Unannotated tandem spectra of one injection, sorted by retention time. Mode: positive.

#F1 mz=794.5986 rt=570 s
794.594 / 64, 792.575 / 73, 655.491 / 50, 653.535 / 73, 607.553 / 80, 606.561 / 62, 606.474 / 49, 605.551 / 50, 561.304 / 47, 539.333 / 53, 537.815 / 47, 523.609 / 51, 510.555 / 114, 483.528 / 48, 438.504 / 78, 403.353 / 47, 378.257 / 47, 367.308 / 65, 367.217 / 47, 363.293 / 47, 288.196 / 55, 270.179 / 58, 243.152 / 56, 187.086 / 50, 185.076 / 102, 184.074 / 999, 164.035 / 64, 76.057 / 47

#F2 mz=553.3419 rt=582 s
551.581 / 34, 550.629 / 52, 515.288 / 33, 510.557 / 38, 499.287 / 68, 498.283 / 264, 497.279 / 999, 493.551 / 50, 492.552 / 51, 460.226 / 25, 459.399 / 25, 458.428 / 26, 458.389 / 33, 445.376 / 24, 442.218 / 54, 441.213 / 166, 438.482 / 30, 424.472 / 24, 422.258 / 24, 420.232 / 28, 385.147 / 26, 366.178 / 41, 365.176 / 27, 315.353 / 28, 295.325 / 28, 282.326 / 25, 268.301 / 64, 254.288 / 41

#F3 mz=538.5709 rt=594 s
536.669 / 310, 536.581 / 999, 521.295 / 267, 520.588 / 465, 480.511 / 276, 478.519 / 284, 449.704 / 237, 370.397 / 237, 352.404 / 310, 336.355 / 245, 315.212 / 301, 313.323 / 323, 312.332 / 237, 286.315 / 530, 283.316 / 422, 282.316 / 448, 268.299 / 237, 256.256 / 271, 255.162 / 263, 219.138 / 259, 207.100 / 271, 205.926 / 245, 191.107 / 314, 153.123 / 340, 149.032 / 233, 132.108 / 310, 101.045 / 233, 100.087 / 254

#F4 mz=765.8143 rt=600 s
762.573 / 75, 707.507 / 92, 628.538 / 223, 627.634 / 90, 627.534 / 849, 524.572 / 100, 511.563 / 86, 510.565 / 127, 502.493 / 89, 482.524 / 106, 481.516 / 202, 480.513 / 715, 467.374 / 78, 465.332 / 79, 361.272 / 106, 350.187 / 74, 341.307 / 294, 288.195 / 276, 287.176 / 111, 286.183 / 269, 200.139 / 74, 185.078 / 116, 184.102 / 140, 184.073 / 999, 170.168 / 82, 164.007 / 163, 133.088 / 80, 120.965 / 151

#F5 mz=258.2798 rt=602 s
230.113 / 54, 201.102 / 52, 189.074 / 61, 188.068 / 202, 186.054 / 183, 184.103 / 50, 177.070 / 50, 176.067 / 210, 175.064 / 999, 174.057 / 58, 168.080 / 48, 162.053 / 44, 158.075 / 50, 155.051 / 63, 147.067 / 71, 146.061 / 91, 134.168 / 40, 133.052 / 50, 132.081 / 40, 131.073 / 41, 131.048 / 50, 124.012 / 40, 120.963 / 41, 117.057 / 55, 105.049 / 68, 103.053 / 40, 85.035 / 60, 56.968 / 44

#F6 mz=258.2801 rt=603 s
222.091 / 55, 218.107 / 78, 217.110 / 56, 202.087 / 76, 200.106 / 55, 189.078 / 99, 188.070 / 188, 187.058 / 70, 186.048 / 55, 176.114 / 59, 176.072 / 94, 175.064 / 999, 175.020 / 63, 172.080 / 68, 160.131 / 72, 151.059 / 60, 149.110 / 68, 147.072 / 61, 146.093 / 63, 135.093 / 62, 134.062 / 63, 132.076 / 60, 130.069 / 104, 128.048 / 73, 125.023 / 55, 119.059 / 55, 117.059 / 59, 107.061 / 75

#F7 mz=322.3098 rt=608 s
322.314 / 999, 320.268 / 79, 320.158 / 45, 298.318 / 60, 281.205 / 73, 280.176 / 64, 280.123 / 60, 262.156 / 93, 240.180 / 60, 237.109 / 109, 217.153 / 51, 194.158 / 40, 186.060 / 103, 147.123 / 93, 147.086 / 81, 124.073 / 97, 123.079 / 54, 110.055 / 63, 99.045 / 69, 98.065 / 94

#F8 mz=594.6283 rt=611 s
592.551 / 234, 552.593 / 127, 538.535 / 123, 492.546 / 114, 448.397 / 127, 401.263 / 112, 395.308 / 110, 375.244 / 123, 339.288 / 125, 335.266 / 112, 312.198 / 123, 283.278 / 112, 282.286 / 123, 279.272 / 145, 265.270 / 162, 264.265 / 999, 254.284 / 136, 253.273 / 131, 252.266 / 217, 243.087 / 131, 166.096 / 112, 153.113 / 147, 132.110 / 127, 130.096 / 120, 122.108 / 175, 122.060 / 114, 113.021 / 158, 109.110 / 112

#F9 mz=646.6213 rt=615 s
646.623 / 631, 644.859 / 140, 644.594 / 262, 583.623 / 122, 466.536 / 305, 410.357 / 127, 403.368 / 131, 399.354 / 133, 337.275 / 118, 317.308 / 118, 297.241 / 136, 292.191 / 142, 282.278 / 255, 265.270 / 509, 264.314 / 179, 264.268 / 999, 262.253 / 321, 261.141 / 124, 252.268 / 174, 249.152 / 165, 211.968 / 124, 166.093 / 120, 165.117 / 122, 151.150 / 140, 138.103 / 156, 126.058 / 115, 111.088 / 147, 110.076 / 183

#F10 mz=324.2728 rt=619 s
324.272 / 999, 322.309 / 63, 306.093 / 90, 282.317 / 77, 266.182 / 92, 241.111 / 90, 240.130 / 90, 226.147 / 94, 224.232 / 76, 215.120 / 72, 211.118 / 104, 183.081 / 90, 172.041 / 81, 163.148 / 67, 159.116 / 94, 159.096 / 61, 157.104 / 101, 150.101 / 97, 149.082 / 115, 143.081 / 74, 140.054 / 81, 125.099 / 99, 121.067 / 79, 120.087 / 113, 113.030 / 121, 112.021 / 164, 99.012 / 76, 97.063 / 76

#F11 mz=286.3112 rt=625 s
270.179 / 102, 244.195 / 84, 231.946 / 169, 217.183 / 107, 212.075 / 98, 202.082 / 104, 201.116 / 119, 192.073 / 123, 188.071 / 397, 187.097 / 92, 187.057 / 92, 186.056 / 688, 176.062 / 109, 175.091 / 111, 175.064 / 999, 174.941 / 115, 174.078 / 127, 174.054 / 100, 160.108 / 86, 160.075 / 86, 159.119 / 111, 149.135 / 102, 147.070 / 171, 146.063 / 121, 145.124 / 105, 133.050 / 102, 95.082 / 81, 55.008 / 157

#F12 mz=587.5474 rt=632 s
587.548 / 999, 585.488 / 242, 585.452 / 149, 584.639 / 165, 584.573 / 165, 569.751 / 138, 559.596 / 140, 545.500 / 143, 539.499 / 140, 532.532 / 151, 520.151 / 138, 466.532 / 297, 449.366 / 143, 362.278 / 195, 346.270 / 140, 307.196 / 173, 301.129 / 187, 286.907 / 143, 286.315 / 138, 286.177 / 160, 283.717 / 154, 279.192 / 179, 255.289 / 146, 249.139 / 160, 176.079 / 154, 158.089 / 140, 133.090 / 237, 109.077 / 193

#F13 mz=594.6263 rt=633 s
592.502 / 138, 538.575 / 192, 530.464 / 107, 501.355 / 136, 437.469 / 111, 430.335 / 130, 401.238 / 113, 392.215 / 115, 363.182 / 117, 327.336 / 111, 327.313 / 117, 311.315 / 227, 310.309 / 249, 297.991 / 136, 287.321 / 132, 282.278 / 323, 273.255 / 109, 265.267 / 274, 264.268 / 999, 252.267 / 204, 231.806 / 165, 227.259 / 113, 225.184 / 105, 197.055 / 111, 179.141 / 107, 173.205 / 107, 131.070 / 134, 123.125 / 132

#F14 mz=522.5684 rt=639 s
506.533 / 166, 504.533 / 97, 464.520 / 155, 367.291 / 97, 322.347 / 92, 315.305 / 118, 298.312 / 95, 296.345 / 95, 284.278 / 97, 282.319 / 93, 282.278 / 140, 269.270 / 95, 268.305 / 93, 268.266 / 106, 266.280 / 93, 264.265 / 295, 256.265 / 120, 252.269 / 174, 251.251 / 344, 250.286 / 204, 250.255 / 999, 241.059 / 106, 238.252 / 121, 207.103 / 108, 203.180 / 108, 153.129 / 97, 137.129 / 93, 109.105 / 97

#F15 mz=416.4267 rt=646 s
416.426 / 999, 373.317 / 86, 373.261 / 84, 372.443 / 83, 371.240 / 75, 369.261 / 141, 362.203 / 90, 331.177 / 70, 316.279 / 97, 315.661 / 116, 315.135 / 79, 309.892 / 70, 308.047 / 88, 302.193 / 75, 278.284 / 59, 249.146 / 81, 239.118 / 59, 239.078 / 68, 235.124 / 86, 232.171 / 99, 215.143 / 108, 183.173 / 138, 179.107 / 95, 171.142 / 79, 149.138 / 103, 135.005 / 94, 124.086 / 99, 79.988 / 152

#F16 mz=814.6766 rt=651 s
812.802 / 181, 812.554 / 157, 812.512 / 333, 797.668 / 225, 796.673 / 385, 635.610 / 300, 634.612 / 436, 618.615 / 191, 617.604 / 823, 617.242 / 188, 616.609 / 728, 605.604 / 227, 604.599 / 271, 588.021 / 157, 496.602 / 165, 463.161 / 160, 422.951 / 163, 371.368 / 269, 322.310 / 163, 283.283 / 181, 282.277 / 364, 281.141 / 181, 265.276 / 168, 264.267 / 999, 207.998 / 573, 184.103 / 165, 184.074 / 751, 162.955 / 160

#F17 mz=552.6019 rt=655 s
552.607 / 999, 550.589 / 409, 550.361 / 95, 549.552 / 104, 535.600 / 102, 534.573 / 137, 511.577 / 101, 510.573 / 99, 493.545 / 187, 492.551 / 244, 311.296 / 92, 310.331 / 104, 296.329 / 283, 294.308 / 87, 286.329 / 90, 284.311 / 99, 282.315 / 86, 256.306 / 102, 254.293 / 95, 195.174 / 86, 177.115 / 170, 151.091 / 102, 147.082 / 107, 141.159 / 90, 139.152 / 102, 130.153 / 86, 124.118 / 93, 123.050 / 87

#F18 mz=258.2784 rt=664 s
256.179 / 62, 218.135 / 58, 216.802 / 56, 201.133 / 47, 191.099 / 59, 189.076 / 64, 188.070 / 180, 187.056 / 49, 186.088 / 89, 186.052 / 94, 176.066 / 111, 176.037 / 46, 175.062 / 999, 174.056 / 46, 167.076 / 59, 166.063 / 48, 163.102 / 52, 162.062 / 70, 160.088 / 62, 159.063 / 52, 158.079 / 49, 157.074 / 55, 149.086 / 47, 148.086 / 45, 147.066 / 224, 146.164 / 46, 146.063 / 87, 134.105 / 54

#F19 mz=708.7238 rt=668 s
706.828 / 119, 705.762 / 78, 670.892 / 75, 668.541 / 81, 668.458 / 82, 665.653 / 78, 664.773 / 88, 664.656 / 299, 663.652 / 999, 608.583 / 327, 607.736 / 91, 607.648 / 176, 607.575 / 729, 556.844 / 78, 553.490 / 100, 552.924 / 86, 552.502 / 237, 551.496 / 779, 511.526 / 94, 502.212 / 133, 495.724 / 83, 495.420 / 123, 419.325 / 73, 405.830 / 73, 363.289 / 78, 202.177 / 108, 184.128 / 413, 167.150 / 82

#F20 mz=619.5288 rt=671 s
619.529 / 999, 617.586 / 240, 617.544 / 194, 617.440 / 182, 565.746 / 170, 561.536 / 185, 561.497 / 336, 560.504 / 256, 554.577 / 173, 495.570 / 265, 494.548 / 194, 316.304 / 170, 300.296 / 225, 296.333 / 163, 291.227 / 182, 290.301 / 166, 272.183 / 234, 265.207 / 225, 264.269 / 284, 255.026 / 170, 252.265 / 166, 186.120 / 170, 161.128 / 160, 150.098 / 170, 130.087 / 170, 124.036 / 163, 115.087 / 197, 100.073 / 157

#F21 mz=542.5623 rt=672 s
542.567 / 368, 540.551 / 999, 540.439 / 65, 539.783 / 56, 539.599 / 202, 539.109 / 53, 530.659 / 52, 521.581 / 51, 501.418 / 63, 481.551 / 50, 440.533 / 55, 299.253 / 51, 282.277 / 50, 279.289 / 54, 269.246 / 51, 266.277 / 109, 265.272 / 336, 264.266 / 239, 264.224 / 52, 254.260 / 52, 253.269 / 64, 245.150 / 70, 212.235 / 51, 202.135 / 50, 161.096 / 55, 110.941 / 58, 109.096 / 52, 97.101 / 72

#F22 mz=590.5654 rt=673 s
590.569 / 999, 588.576 / 122, 587.530 / 113, 587.491 / 122, 587.318 / 113, 572.575 / 103, 561.608 / 111, 551.600 / 115, 548.500 / 113, 543.485 / 136, 495.589 / 113, 492.359 / 109, 486.099 / 111, 475.876 / 152, 437.264 / 115, 435.225 / 103, 402.200 / 144, 315.223 / 128, 310.309 / 107, 271.857 / 117, 231.097 / 101, 225.185 / 115, 193.171 / 124, 183.219 / 115, 169.133 / 128, 129.056 / 134, 124.089 / 235, 109.103 / 115

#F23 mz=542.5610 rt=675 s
542.558 / 180, 540.553 / 999, 540.407 / 34, 539.978 / 39, 539.835 / 34, 539.594 / 136, 539.548 / 34, 539.397 / 35, 534.646 / 35, 526.523 / 43, 521.550 / 36, 501.380 / 34, 497.511 / 38, 448.765 / 36, 348.253 / 44, 283.279 / 87, 283.089 / 40, 282.276 / 78, 266.273 / 89, 265.270 / 218, 264.270 / 235, 264.156 / 34, 257.278 / 36, 253.267 / 59, 248.253 / 36, 204.079 / 35, 189.107 / 34, 138.134 / 42

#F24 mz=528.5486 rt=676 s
528.548 / 999, 526.579 / 122, 526.533 / 272, 525.576 / 555, 509.552 / 119, 508.554 / 93, 490.551 / 77, 484.385 / 78, 463.302 / 84, 433.298 / 113, 433.248 / 84, 378.412 / 84, 356.381 / 86, 286.314 / 92, 282.314 / 114, 270.303 / 81, 269.294 / 77, 255.289 / 117, 254.298 / 119, 251.234 / 77, 223.844 / 98, 223.125 / 92, 218.127 / 110, 213.249 / 77, 155.030 / 92, 133.085 / 89, 124.087 / 80, 68.914 / 75

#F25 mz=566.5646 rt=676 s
566.566 / 999, 564.602 / 141, 564.520 / 573, 563.589 / 230, 546.574 / 126, 546.553 / 135, 534.582 / 171, 521.592 / 126, 520.584 / 188, 486.110 / 118, 464.522 / 222, 311.292 / 232, 308.329 / 118, 296.300 / 192, 293.271 / 122, 282.313 / 194, 282.282 / 204, 269.311 / 122, 268.299 / 236, 264.272 / 222, 263.261 / 137, 255.298 / 135, 254.285 / 118, 242.217 / 139, 195.123 / 222, 149.026 / 118, 124.089 / 124, 110.095 / 169

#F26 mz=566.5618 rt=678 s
566.560 / 999, 564.591 / 158, 564.516 / 668, 563.586 / 141, 533.568 / 147, 521.597 / 110, 520.565 / 104, 507.558 / 130, 464.511 / 117, 405.402 / 121, 345.962 / 115, 327.353 / 124, 319.223 / 111, 311.294 / 197, 310.339 / 110, 284.294 / 154, 282.315 / 195, 282.275 / 368, 269.301 / 260, 268.302 / 310, 267.266 / 228, 264.272 / 167, 254.987 / 115, 236.237 / 115, 227.142 / 106, 158.960 / 117, 124.092 / 154, 111.115 / 137

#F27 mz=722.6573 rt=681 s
722.653 / 464, 720.633 / 133, 667.505 / 250, 666.485 / 510, 607.539 / 105, 583.523 / 113, 578.512 / 166, 495.567 / 592, 494.565 / 999, 420.325 / 115, 366.269 / 103, 364.320 / 136, 364.259 / 136, 362.272 / 159, 361.276 / 404, 269.217 / 99, 255.231 / 105, 235.147 / 120, 231.133 / 119, 213.106 / 103, 206.116 / 131, 201.169 / 110, 185.082 / 117, 184.070 / 471, 173.011 / 110, 137.110 / 117, 135.115 / 101, 113.102 / 120

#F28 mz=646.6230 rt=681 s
646.622 / 283, 644.589 / 82, 643.608 / 98, 632.635 / 130, 628.632 / 89, 500.453 / 93, 495.567 / 141, 494.566 / 341, 397.267 / 77, 334.269 / 88, 295.276 / 95, 290.182 / 70, 282.316 / 72, 282.279 / 245, 269.167 / 82, 265.326 / 92, 264.970 / 72, 264.269 / 999, 255.235 / 96, 252.272 / 109, 215.201 / 99, 183.216 / 72, 177.109 / 82, 155.117 / 82, 141.090 / 85, 133.085 / 99, 124.087 / 210, 123.094 / 148

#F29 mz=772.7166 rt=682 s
770.679 / 51, 770.571 / 47, 713.458 / 31, 632.631 / 30, 627.531 / 42, 615.559 / 34, 516.535 / 33, 507.307 / 32, 497.575 / 37, 496.567 / 131, 495.676 / 38, 495.567 / 277, 494.566 / 999, 436.731 / 34, 392.830 / 29, 305.328 / 29, 279.156 / 31, 277.219 / 32, 277.167 / 35, 268.297 / 37, 249.183 / 31, 247.057 / 38, 189.161 / 31, 184.072 / 49, 164.008 / 69, 143.038 / 33, 142.165 / 29, 124.087 / 52

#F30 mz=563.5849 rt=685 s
561.394 / 516, 561.376 / 483, 561.362 / 500, 536.688 / 466, 533.573 / 957, 523.571 / 466, 522.569 / 821, 497.342 / 466, 466.469 / 500, 371.247 / 542, 314.895 / 466, 307.255 / 466, 301.147 / 635, 296.299 / 618, 293.299 / 601, 282.287 / 872, 280.308 / 466, 279.239 / 474, 268.302 / 881, 264.274 / 999, 227.140 / 474, 219.221 / 542, 194.117 / 762, 158.967 / 593, 149.021 / 491, 133.083 / 601, 120.989 / 466, 111.860 / 474

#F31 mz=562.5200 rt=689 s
562.516 / 999, 560.501 / 128, 536.550 / 81, 534.572 / 68, 533.576 / 255, 509.783 / 70, 504.555 / 71, 414.212 / 79, 405.148 / 90, 324.325 / 80, 314.264 / 72, 311.318 / 80, 311.129 / 75, 305.211 / 79, 303.221 / 71, 296.294 / 192, 288.155 / 71, 282.311 / 68, 279.173 / 73, 268.301 / 239, 264.287 / 79, 252.266 / 80, 197.207 / 88, 149.034 / 98, 130.094 / 80, 123.117 / 80, 121.105 / 98, 121.068 / 80

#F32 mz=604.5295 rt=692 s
604.529 / 999, 602.518 / 121, 601.833 / 146, 601.565 / 138, 601.482 / 207, 590.592 / 146, 557.482 / 149, 530.479 / 118, 495.561 / 178, 494.562 / 135, 474.406 / 138, 464.303 / 123, 444.257 / 201, 415.251 / 135, 394.740 / 129, 347.177 / 123, 300.054 / 190, 288.158 / 118, 284.294 / 141, 275.122 / 126, 274.147 / 155, 269.252 / 129, 268.301 / 152, 264.282 / 132, 254.172 / 141, 236.176 / 233, 227.212 / 123, 124.089 / 339

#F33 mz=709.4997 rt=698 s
643.523 / 126, 642.661 / 115, 642.516 / 561, 641.515 / 999, 620.864 / 119, 616.424 / 138, 574.529 / 170, 495.557 / 249, 494.565 / 226, 484.539 / 111, 483.530 / 216, 482.532 / 170, 442.374 / 140, 421.354 / 130, 415.159 / 115, 347.304 / 119, 308.333 / 113, 283.260 / 111, 256.234 / 159, 255.233 / 138, 226.156 / 134, 216.931 / 134, 189.137 / 136, 184.075 / 281, 173.130 / 113, 166.130 / 115, 125.021 / 111, 118.088 / 132

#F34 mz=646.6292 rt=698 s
646.625 / 498, 633.653 / 72, 632.631 / 105, 631.605 / 75, 630.632 / 71, 628.599 / 84, 627.727 / 83, 582.592 / 73, 576.515 / 77, 494.561 / 121, 298.198 / 87, 292.302 / 71, 284.298 / 116, 283.092 / 77, 282.280 / 169, 264.307 / 73, 264.270 / 999, 262.260 / 77, 252.266 / 243, 191.058 / 75, 184.170 / 88, 168.988 / 107, 156.084 / 73, 133.086 / 75, 125.110 / 80, 124.085 / 140, 109.125 / 72, 96.085 / 81

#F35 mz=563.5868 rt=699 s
563.583 / 570, 561.496 / 264, 560.546 / 257, 548.582 / 224, 546.570 / 181, 534.579 / 231, 533.572 / 597, 525.583 / 204, 524.578 / 178, 522.556 / 204, 446.933 / 201, 393.268 / 178, 315.374 / 204, 296.297 / 373, 284.344 / 260, 275.270 / 185, 271.065 / 201, 268.298 / 999, 264.291 / 211, 264.267 / 181, 255.227 / 204, 235.132 / 224, 173.077 / 198, 149.019 / 181, 141.065 / 171, 139.051 / 274, 124.090 / 284, 121.102 / 178

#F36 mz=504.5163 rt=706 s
504.516 / 999, 502.570 / 116, 502.531 / 296, 502.481 / 114, 502.392 / 108, 502.191 / 97, 501.514 / 83, 497.915 / 92, 457.375 / 81, 348.658 / 108, 322.343 / 81, 309.197 / 103, 305.249 / 130, 294.316 / 103, 277.254 / 83, 270.327 / 136, 266.284 / 90, 254.284 / 86, 233.078 / 116, 206.129 / 114, 176.074 / 79, 175.039 / 105, 172.177 / 112, 167.995 / 90, 165.163 / 92, 163.113 / 92, 132.102 / 99, 81.970 / 116

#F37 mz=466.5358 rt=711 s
466.538 / 999, 464.515 / 101, 464.252 / 103, 463.260 / 121, 447.246 / 95, 436.485 / 101, 422.301 / 90, 405.139 / 115, 378.235 / 101, 374.795 / 125, 339.041 / 80, 303.317 / 88, 282.317 / 95, 268.138 / 101, 263.149 / 93, 257.116 / 80, 256.259 / 92, 255.283 / 132, 253.112 / 84, 236.143 / 119, 229.242 / 107, 227.254 / 111, 223.028 / 103, 181.121 / 99, 176.148 / 78, 158.963 / 84, 135.118 / 103, 124.096 / 80

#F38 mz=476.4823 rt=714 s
476.485 / 999, 474.429 / 73, 473.515 / 123, 441.301 / 113, 431.336 / 113, 431.274 / 111, 417.215 / 77, 410.221 / 77, 407.239 / 103, 308.326 / 77, 301.827 / 97, 299.157 / 103, 285.109 / 79, 284.207 / 81, 283.902 / 131, 266.111 / 103, 251.133 / 119, 235.170 / 97, 172.124 / 93, 165.117 / 109, 158.963 / 127, 151.147 / 99, 136.077 / 73, 135.079 / 137, 134.071 / 101, 124.085 / 117, 111.078 / 97, 110.101 / 129

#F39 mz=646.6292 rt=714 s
646.627 / 610, 632.610 / 124, 625.593 / 129, 600.528 / 150, 482.527 / 124, 457.332 / 122, 419.219 / 136, 401.312 / 141, 393.443 / 155, 298.270 / 124, 294.226 / 141, 292.300 / 399, 290.054 / 148, 283.273 / 124, 282.279 / 246, 264.268 / 999, 252.270 / 185, 247.249 / 141, 234.226 / 197, 218.930 / 195, 178.108 / 136, 171.210 / 188, 148.985 / 162, 125.092 / 134, 124.093 / 155, 123.090 / 124, 116.885 / 183, 89.065 / 160

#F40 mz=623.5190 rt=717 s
623.518 / 999, 620.554 / 140, 598.778 / 144, 564.426 / 119, 541.010 / 129, 537.161 / 148, 510.564 / 297, 468.510 / 117, 390.419 / 131, 379.244 / 127, 348.259 / 129, 295.225 / 129, 284.328 / 151, 283.326 / 121, 283.283 / 337, 282.343 / 115, 282.314 / 119, 282.281 / 331, 279.152 / 138, 264.292 / 159, 237.237 / 121, 233.079 / 115, 222.226 / 123, 212.243 / 163, 139.086 / 123, 137.138 / 136, 118.083 / 117, 117.091 / 117

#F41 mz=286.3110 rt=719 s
269.151 / 78, 256.259 / 84, 245.112 / 86, 230.117 / 121, 213.081 / 84, 201.111 / 90, 201.074 / 59, 200.073 / 98, 189.083 / 114, 188.113 / 90, 188.071 / 188, 187.055 / 147, 186.053 / 335, 176.069 / 127, 175.063 / 999, 162.053 / 94, 159.109 / 86, 158.077 / 106, 149.126 / 90, 147.067 / 161, 146.059 / 139, 145.073 / 121, 142.160 / 98, 135.118 / 121, 135.077 / 98, 132.047 / 78, 119.090 / 174, 116.070 / 72

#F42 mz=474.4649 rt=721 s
474.460 / 999, 472.521 / 770, 472.436 / 505, 472.365 / 734, 471.367 / 481, 457.340 / 758, 457.187 / 409, 448.490 / 494, 433.452 / 481, 430.378 / 409, 428.347 / 830, 428.319 / 445, 418.124 / 542, 355.201 / 385, 347.140 / 518, 317.216 / 638, 295.250 / 542, 288.242 / 470, 244.869 / 758, 240.263 / 770, 235.145 / 554, 230.085 / 566, 209.118 / 758, 208.036 / 698, 167.093 / 638, 158.958 / 602, 148.091 / 650, 124.085 / 578

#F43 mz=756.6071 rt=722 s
710.605 / 110, 689.616 / 155, 688.619 / 539, 620.773 / 105, 551.519 / 96, 494.589 / 132, 483.534 / 180, 482.530 / 403, 474.493 / 96, 388.364 / 112, 362.275 / 93, 355.006 / 98, 350.276 / 115, 308.312 / 120, 307.145 / 117, 302.891 / 105, 301.142 / 118, 269.109 / 93, 260.165 / 142, 252.265 / 91, 185.134 / 122, 184.073 / 999, 165.132 / 112, 165.017 / 100, 164.005 / 113, 147.989 / 103, 146.984 / 223, 124.089 / 108

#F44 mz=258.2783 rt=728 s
256.156 / 95, 256.108 / 126, 218.136 / 109, 217.129 / 90, 189.075 / 181, 188.071 / 292, 187.066 / 128, 186.054 / 277, 184.107 / 124, 177.114 / 122, 176.067 / 330, 176.033 / 118, 175.062 / 999, 174.057 / 212, 172.077 / 105, 167.079 / 120, 158.057 / 115, 147.069 / 323, 146.060 / 283, 138.105 / 120, 137.098 / 99, 136.088 / 103, 133.074 / 101, 130.066 / 86, 124.091 / 84, 120.982 / 97, 103.910 / 97, 77.923 / 122

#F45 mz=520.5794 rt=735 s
520.580 / 999, 518.520 / 226, 506.538 / 183, 482.583 / 114, 482.531 / 345, 482.474 / 178, 473.353 / 114, 464.517 / 222, 448.982 / 119, 333.197 / 121, 329.243 / 130, 298.310 / 137, 282.310 / 268, 272.310 / 155, 271.274 / 146, 269.245 / 144, 268.300 / 457, 266.295 / 133, 266.262 / 133, 264.267 / 539, 256.264 / 217, 242.281 / 117, 227.166 / 142, 159.075 / 119, 155.075 / 123, 124.088 / 123, 123.123 / 123, 111.120 / 162

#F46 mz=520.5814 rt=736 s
520.583 / 999, 519.059 / 118, 518.553 / 130, 518.520 / 210, 482.528 / 423, 479.145 / 126, 464.526 / 122, 450.341 / 136, 387.248 / 140, 344.176 / 124, 305.220 / 116, 298.309 / 118, 296.333 / 214, 295.933 / 126, 272.300 / 130, 270.312 / 222, 268.300 / 269, 266.280 / 142, 265.268 / 210, 264.270 / 291, 258.283 / 114, 256.262 / 212, 247.242 / 132, 240.275 / 140, 235.236 / 114, 167.097 / 130, 135.002 / 136, 120.986 / 140

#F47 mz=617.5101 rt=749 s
617.514 / 999, 615.538 / 154, 615.475 / 100, 579.534 / 117, 555.574 / 109, 530.800 / 103, 519.471 / 100, 490.547 / 140, 478.549 / 109, 441.341 / 137, 380.313 / 113, 354.163 / 96, 339.298 / 113, 336.333 / 125, 334.320 / 107, 301.170 / 92, 295.287 / 105, 289.177 / 109, 264.258 / 100, 247.201 / 105, 242.068 / 105, 181.110 / 92, 161.078 / 98, 147.080 / 109, 133.111 / 127, 127.145 / 109, 120.081 / 129, 117.057 / 100

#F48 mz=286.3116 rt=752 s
284.234 / 174, 243.168 / 291, 213.127 / 168, 213.087 / 218, 202.095 / 171, 201.078 / 158, 200.066 / 168, 189.082 / 152, 188.069 / 294, 187.116 / 177, 187.061 / 212, 186.057 / 474, 176.111 / 152, 176.058 / 145, 175.064 / 999, 174.106 / 152, 174.051 / 190, 163.095 / 158, 162.053 / 307, 150.113 / 158, 148.123 / 196, 147.074 / 196, 146.061 / 158, 142.161 / 164, 130.062 / 174, 110.072 / 145, 105.038 / 199, 98.092 / 180

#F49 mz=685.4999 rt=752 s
683.439 / 178, 682.596 / 203, 681.725 / 144, 634.548 / 160, 622.320 / 129, 619.519 / 224, 618.511 / 844, 617.510 / 999, 548.516 / 144, 522.594 / 178, 492.553 / 124, 399.386 / 144, 352.218 / 170, 347.196 / 147, 344.176 / 198, 317.216 / 173, 316.261 / 131, 315.957 / 149, 309.178 / 126, 298.277 / 170, 291.227 / 126, 264.269 / 131, 226.951 / 155, 203.134 / 162, 182.141 / 188, 149.136 / 126, 136.074 / 144, 119.083 / 124

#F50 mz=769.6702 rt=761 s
766.492 / 67, 643.526 / 137, 627.528 / 97, 523.595 / 89, 522.587 / 102, 509.541 / 122, 509.443 / 81, 482.535 / 188, 439.405 / 73, 435.286 / 67, 425.214 / 79, 410.009 / 65, 307.226 / 63, 263.199 / 74, 263.163 / 87, 262.172 / 101, 262.082 / 81, 261.207 / 88, 261.168 / 222, 260.165 / 999, 260.122 / 67, 260.090 / 67, 235.953 / 65, 205.190 / 66, 184.078 / 110, 164.008 / 107, 152.062 / 62, 67.950 / 70

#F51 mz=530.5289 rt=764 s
530.527 / 999, 528.548 / 399, 524.086 / 47, 521.590 / 50, 511.467 / 53, 497.386 / 57, 489.478 / 42, 458.374 / 48, 351.234 / 72, 336.224 / 40, 318.191 / 70, 315.198 / 54, 309.136 / 49, 305.252 / 47, 291.264 / 44, 291.230 / 74, 266.325 / 60, 258.274 / 57, 251.136 / 54, 227.194 / 61, 219.147 / 52, 209.116 / 64, 166.096 / 76, 157.049 / 49, 141.162 / 51, 134.092 / 44, 121.068 / 51, 91.053 / 52

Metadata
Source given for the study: Pseudomonas aeruginosa group
Acquired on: maXis
Sample: setting: pH 7; health: cystic fibrosis; material: sputum culture in artificial CF medium
Title: WinCF pH Experiments
